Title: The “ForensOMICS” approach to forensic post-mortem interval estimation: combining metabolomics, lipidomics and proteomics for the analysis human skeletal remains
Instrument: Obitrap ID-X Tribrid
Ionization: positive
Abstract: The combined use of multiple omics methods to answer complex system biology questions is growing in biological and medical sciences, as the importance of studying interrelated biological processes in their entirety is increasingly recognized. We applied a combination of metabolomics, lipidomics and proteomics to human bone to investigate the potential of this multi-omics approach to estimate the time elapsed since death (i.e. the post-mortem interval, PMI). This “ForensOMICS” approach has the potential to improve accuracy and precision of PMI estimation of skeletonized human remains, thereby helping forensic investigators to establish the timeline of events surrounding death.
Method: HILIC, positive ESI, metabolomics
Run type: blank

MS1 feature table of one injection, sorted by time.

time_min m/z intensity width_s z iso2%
2.85 375.347 3.9e4 37 - -
2.85 658.509 3.6e4 7 - -
2.85 453.325 3.5e4 5 - -
2.85 702.501 3.5e4 4 - -
2.85 440.322 3.0e4 13 - -
2.85 556.356 2.9e4 5 - -
2.85 200.184 2.3e4 4 - -
2.86 343.296 1.7e5 5 1 -
2.86 267.131 8.4e4 22 - -
2.86 600.468 3.8e4 43 - -
2.86 123.964 3.6e4 128 - -
2.86 732.963 3.0e4 6 - -
2.86 179.064 3.0e4 6 - -
2.88 666.923 2.8e4 5 - -
2.88 731.959 1.6e5 19 - -
2.88 753.972 1.4e5 17 - -
2.88 666.422 8.2e4 14 - -
2.88 523.669 8.2e4 6 - -
2.88 798.500 5.6e4 22 - -
2.88 828.515 5.2e4 11 - -
2.88 525.043 4.4e4 15 - -
2.88 138.066 3.7e4 15 - -
2.88 628.194 3.5e4 22 - -
2.88 521.828 2.8e4 11 - -
2.88 658.477 2.5e4 5 - -
2.89 538.010 1.9e5 19 - -
2.89 577.366 1.6e5 32 1 -
2.89 538.345 8.7e4 16 - -
2.89 295.226 4.0e4 63 - -
2.89 122.096 3.3e4 14 - -
2.89 464.968 2.6e4 6 - -
2.90 741.467 3.3e4 9 - -
2.90 580.930 2.7e4 3 - -
2.91 731.458 2.0e5 21 - -
2.91 753.471 1.8e5 17 1 -
2.91 393.210 4.2e4 21 - -
2.91 372.260 3.5e4 6 - -
2.91 437.236 3.4e4 6 - -
2.91 478.312 3.1e4 7 - -
2.91 566.363 2.4e4 4 - -
2.91 434.286 2.4e4 5 - -
2.92 537.676 2.1e5 21 - -
2.92 508.325 2.0e5 18 3 -
2.92 709.445 2.0e5 17 1 -
2.92 453.785 1.6e5 3 - -
2.92 775.484 1.6e5 14 2 -
2.92 492.816 1.6e5 2 - -
2.92 512.822 1.5e5 3 - -
2.92 555.353 1.3e5 33 2 -
2.92 797.497 1.3e5 15 2 -
2.92 192.138 1.2e5 33 - -
2.92 467.301 1.2e5 14 - -
2.92 582.037 1.1e5 20 - -
2.92 469.799 1.1e5 2 - -
2.92 178.122 1.1e5 15 - -
2.92 489.807 1.0e5 6 - -
2.92 841.523 9.1e4 14 1 -
2.92 303.883 8.9e4 6 - -
2.92 567.695 7.6e4 14 - -
2.92 379.249 7.5e4 9 - -
2.92 511.829 6.6e4 8 - -
2.92 628.383 5.3e4 19 - -
2.92 277.191 4.5e4 17 - -
2.92 408.252 4.0e4 18 - -
2.92 562.343 4.0e4 16 - -
2.92 650.395 4.0e4 18 - -
2.92 466.410 3.4e4 8 - -
2.92 279.232 3.3e4 19 - -
2.92 524.003 3.2e4 3 - -
2.92 217.154 3.2e4 7 - -
2.92 569.481 2.4e4 5 - -
2.92 427.378 2.4e4 6 - -
2.93 599.379 2.1e5 20 - -
2.93 523.001 1.9e5 23 3 -
2.93 567.027 1.8e5 18 - -
2.93 167.079 1.8e5 8 - -
2.93 493.985 1.8e5 17 3 -
2.93 533.340 1.7e5 11 - -
2.93 479.309 1.2e5 12 3 -
2.93 819.510 1.2e5 9 1 -
2.93 464.299 1.1e5 15 - -
2.93 121.966 7.7e4 136 - -
2.93 672.410 5.5e4 30 - -
2.93 274.274 5.2e4 11 - -
2.93 578.747 5.0e4 9 - -
2.93 392.749 4.6e4 13 - -
2.93 186.221 4.2e4 57 - -
2.93 125.107 3.8e4 24 - -
2.93 744.453 3.4e4 13 - -
2.93 228.196 2.7e4 5 - -
2.94 552.351 2.1e5 21 3 -
2.94 611.387 1.0e5 15 - -
2.94 492.377 6.9e4 5 - -
2.94 885.549 6.3e4 11 2 -
2.94 331.002 6.1e4 15 - -
2.94 864.037 6.0e4 13 - -
2.94 370.736 5.1e4 15 - -
2.94 103.955 5.1e4 5 - -
2.94 887.609 5.1e4 5 - -
2.94 641.072 5.0e4 10 - -
